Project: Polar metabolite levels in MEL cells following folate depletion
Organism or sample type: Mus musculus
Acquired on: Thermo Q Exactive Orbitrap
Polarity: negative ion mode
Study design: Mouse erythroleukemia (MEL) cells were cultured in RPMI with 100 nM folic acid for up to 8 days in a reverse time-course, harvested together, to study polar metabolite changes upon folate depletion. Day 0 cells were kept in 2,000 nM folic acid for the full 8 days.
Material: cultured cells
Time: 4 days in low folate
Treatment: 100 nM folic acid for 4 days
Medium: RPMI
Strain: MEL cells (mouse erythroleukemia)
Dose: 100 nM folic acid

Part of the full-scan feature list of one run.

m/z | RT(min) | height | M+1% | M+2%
170.044 | 9.04 | 2.1e5 | - | -
90.028 | 9.04 | 1.6e5 | - | -
281.249 | 9.04 | 1.6e5 | - | -
236.005 | 9.04 | 1.5e5 | - | -
212.076 | 9.04 | 1.4e5 | - | -
391.066 | 9.04 | 1.1e5 | - | -
171.067 | 9.04 | 1.1e5 | - | -
131.048 | 9.04 | 1.0e5 | - | -
304.068 | 9.04 | 9.9e4 | - | -
352.094 | 9.04 | 8.3e4 | - | -
272.945 | 9.04 | 7.3e4 | - | -
307.061 | 9.04 | 6.6e4 | - | -
268.961 | 9.04 | 4.5e4 | - | -
89.044 | 9.08 | 3.8e5 | - | -
357.069 | 9.08 | 2.8e5 | - | -
92.048 | 9.08 | 2.7e5 | - | -
114.056 | 9.08 | 1.7e5 | - | -
355.053 | 9.08 | 1.6e5 | - | -
256.237 | 9.08 | 1.5e5 | - | -
243.028 | 9.08 | 1.5e5 | - | -
116.072 | 9.08 | 1.2e5 | - | -
253.218 | 9.08 | 1.2e5 | - | -
395.065 | 9.08 | 1.0e5 | - | -
157.087 | 9.08 | 1.0e5 | - | -
294.180 | 9.08 | 8.9e4 | - | -
262.057 | 9.08 | 8.6e4 | - | -
199.171 | 9.08 | 8.5e4 | - | -
122.968 | 9.08 | 8.2e4 | - | -
211.084 | 9.08 | 7.9e4 | - | -
364.057 | 9.08 | 7.7e4 | - | -
96.985 | 9.08 | 7.1e4 | - | -
393.085 | 9.08 | 6.7e4 | - | -
187.098 | 9.08 | 6.3e4 | - | -
353.037 | 9.08 | 6.1e4 | - | -
132.031 | 9.08 | 5.6e4 | - | -
89.038 | 9.08 | 5.3e4 | - | -
347.027 | 9.12 | 5.1e5 | - | -
143.035 | 9.12 | 4.6e5 | - | -
321.047 | 9.12 | 4.2e5 | - | -
378.074 | 9.12 | 4.1e5 | - | -
390.050 | 9.12 | 3.3e5 | 15 | -
346.562 | 9.12 | 3.3e5 | - | -
337.042 | 9.12 | 2.8e5 | - | -
90.972 | 9.12 | 2.8e5 | - | -
365.054 | 9.12 | 2.7e5 | - | -
380.048 | 9.12 | 2.5e5 | - | -
394.081 | 9.12 | 2.3e5 | - | -
396.085 | 9.12 | 2.0e5 | - | -
398.059 | 9.12 | 1.5e5 | - | -
149.046 | 9.12 | 1.5e5 | - | -
281.016 | 9.12 | 1.2e5 | - | -
248.024 | 9.12 | 1.2e5 | - | -
190.008 | 9.12 | 1.2e5 | - | -
115.040 | 9.12 | 1.2e5 | - | -
335.044 | 9.12 | 1.1e5 | - | -
95.014 | 9.12 | 1.1e5 | - | -
226.882 | 9.12 | 1.1e5 | - | -
156.968 | 9.12 | 9.2e4 | - | -
125.025 | 9.12 | 8.4e4 | - | -
162.041 | 9.12 | 8.3e4 | - | -
231.099 | 9.12 | 8.2e4 | - | -
389.054 | 9.12 | 8.0e4 | - | -
129.092 | 9.12 | 7.9e4 | - | -
158.994 | 9.12 | 7.5e4 | - | -
115.077 | 9.12 | 6.3e4 | - | -
336.328 | 9.12 | 6.3e4 | - | -
172.971 | 9.12 | 5.5e4 | - | -
517.212 | 9.12 | 4.4e4 | - | -
374.115 | 9.16 | 5.2e5 | - | -
218.031 | 9.16 | 4.3e5 | - | -
166.055 | 9.16 | 4.1e5 | - | -
426.071 | 9.16 | 3.4e5 | - | -
127.999 | 9.16 | 2.9e5 | - | -
172.958 | 9.16 | 2.8e5 | - | -
141.017 | 9.16 | 2.5e5 | - | -
390.037 | 9.16 | 2.4e5 | - | -
135.971 | 9.16 | 2.2e5 | - | -
406.045 | 9.16 | 2.0e5 | - | -
152.981 | 9.16 | 1.8e5 | - | -
408.048 | 9.16 | 1.7e5 | - | -
407.064 | 9.16 | 1.5e5 | - | -
353.074 | 9.16 | 1.3e5 | - | -
379.017 | 9.16 | 1.2e5 | - | -
313.005 | 9.16 | 1.2e5 | - | -
153.017 | 9.16 | 1.1e5 | - | -
149.034 | 9.16 | 1.1e5 | - | -
217.017 | 9.16 | 1.1e5 | - | -
205.053 | 9.16 | 9.8e4 | - | -
399.043 | 9.16 | 9.6e4 | - | -
359.121 | 9.16 | 9.2e4 | - | -
146.046 | 9.16 | 7.5e4 | - | -
292.014 | 9.16 | 7.1e4 | - | -
198.955 | 9.16 | 6.8e4 | - | -
156.944 | 9.16 | 4.5e4 | - | -
318.078 | 9.19 | 4.4e5 | - | -
486.058 | 9.19 | 2.6e5 | - | -
116.960 | 9.19 | 2.0e5 | - | -
88.988 | 9.19 | 1.4e5 | - | -
720.066 | 9.19 | 1.1e5 | - | -
114.028 | 9.19 | 8.5e4 | - | -
102.028 | 9.19 | 8.4e4 | - | -
117.056 | 9.19 | 4.7e4 | - | -
504.067 | 9.19 | 4.4e4 | - | -
698.084 | 9.23 | 5.0e5 | - | -
576.033 | 9.23 | 2.3e5 | - | -
684.090 | 9.23 | 2.3e5 | - | -
125.900 | 9.23 | 1.9e5 | - | -
700.082 | 9.23 | 1.7e5 | - | -
144.976 | 9.23 | 1.7e5 | - | -
227.202 | 9.23 | 1.6e5 | - | -
219.176 | 9.23 | 1.5e5 | - | -
692.118 | 9.23 | 1.4e5 | - | -
94.993 | 9.23 | 9.5e4 | - | -
443.142 | 9.23 | 7.9e4 | - | -
84.009 | 9.27 | 5.0e5 | - | -
73.570 | 9.27 | 4.6e5 | - | -
73.568 | 9.27 | 3.2e5 | - | -
382.064 | 9.27 | 2.9e5 | - | -
121.030 | 9.27 | 2.7e5 | - | -
130.088 | 9.27 | 2.7e5 | - | -
542.059 | 9.27 | 2.4e5 | - | -
157.124 | 9.27 | 1.9e5 | - | -
558.067 | 9.27 | 1.6e5 | - | -
562.039 | 9.27 | 1.0e5 | - | -
519.097 | 9.37 | 2.7e4 | - | -
501.218 | 9.44 | 5.4e4 | 36 | -
515.233 | 9.44 | 4.5e4 | 28 | -
506.054 | 9.63 | 4.5e4 | 31 | -
507.097 | 9.67 | 3.4e4 | - | -
506.089 | 9.70 | 3.2e4 | - | -
110.986 | 9.84 | 5.2e5 | - | -
338.074 | 9.87 | 4.7e5 | - | -
218.036 | 9.87 | 4.2e5 | - | -
359.096 | 9.91 | 4.3e5 | - | -
95.962 | 9.91 | 2.3e5 | - | -
167.035 | 9.91 | 2.0e5 | - | -
507.079 | 9.91 | 2.0e5 | 5 | -
558.067 | 9.95 | 4.1e5 | - | -
202.004 | 9.95 | 3.5e5 | - | -
343.093 | 9.99 | 4.4e5 | - | -
189.004 | 9.99 | 1.7e5 | - | -
510.159 | 10.01 | 4.3e4 | 28 | -
301.066 | 10.03 | 3.8e5 | - | -
365.037 | 10.03 | 3.6e5 | - | -
175.052 | 10.03 | 3.6e5 | - | -
96.978 | 10.03 | 3.4e5 | - | -
315.097 | 10.03 | 2.9e5 | - | -
443.105 | 10.03 | 2.5e5 | - | -
72.993 | 10.03 | 2.5e5 | - | -
200.025 | 10.03 | 2.3e5 | - | -
130.015 | 10.03 | 2.1e5 | - | -
387.068 | 10.03 | 1.8e5 | - | -
114.020 | 10.06 | 4.2e5 | - | -
392.053 | 10.06 | 3.7e5 | - | -
278.003 | 10.06 | 3.6e5 | - | -
175.040 | 10.06 | 3.3e5 | - | -
349.043 | 10.06 | 3.3e5 | - | -
121.030 | 10.06 | 3.0e5 | - | -
491.129 | 10.06 | 3.0e5 | - | -
116.983 | 10.06 | 2.5e5 | - | -
437.022 | 10.06 | 2.4e5 | - | -
325.185 | 10.06 | 2.2e5 | - | -
265.021 | 10.06 | 2.0e5 | - | -
347.040 | 10.06 | 1.7e5 | - | -
142.051 | 10.06 | 1.2e5 | - | -
123.902 | 10.10 | 4.7e5 | - | -
171.007 | 10.10 | 4.2e5 | - | -
110.025 | 10.10 | 4.1e5 | - | -
119.035 | 10.10 | 3.6e5 | - | -
405.045 | 10.10 | 2.5e5 | - | -
130.051 | 10.10 | 2.4e5 | - | -
212.076 | 10.10 | 2.1e5 | - | -
114.056 | 10.10 | 1.8e5 | - | -
168.013 | 10.10 | 1.5e5 | - | -
102.020 | 10.10 | 1.4e5 | - | -
294.030 | 10.10 | 1.4e5 | - | -
100.041 | 10.10 | 1.0e5 | - | -
113.000 | 10.10 | 7.7e4 | - | -
517.142 | 10.10 | 5.9e4 | 16 | -
211.002 | 10.14 | 3.6e5 | - | -
300.050 | 10.14 | 3.5e5 | - | -
75.009 | 10.14 | 3.3e5 | - | -
78.959 | 10.14 | 3.0e5 | - | -
121.041 | 10.14 | 2.1e5 | - | -
237.125 | 10.14 | 2.1e5 | - | -
394.065 | 10.14 | 1.4e5 | - | -
290.968 | 10.14 | 1.3e5 | - | -
466.003 | 10.14 | 1.2e5 | - | -
624.040 | 10.14 | 1.2e5 | - | -
390.050 | 10.14 | 1.0e5 | - | -
247.049 | 10.18 | 1.7e5 | - | -
168.025 | 10.18 | 1.2e5 | - | -
238.021 | 10.18 | 1.1e5 | - | -
193.045 | 10.18 | 8.9e4 | - | -
502.222 | 10.18 | 5.2e4 | - | -
489.078 | 10.22 | 2.1e5 | - | -
116.036 | 10.22 | 1.9e5 | - | -
273.039 | 10.22 | 1.2e5 | - | -
253.218 | 10.22 | 1.1e5 | - | -
308.100 | 10.22 | 7.8e4 | - | -
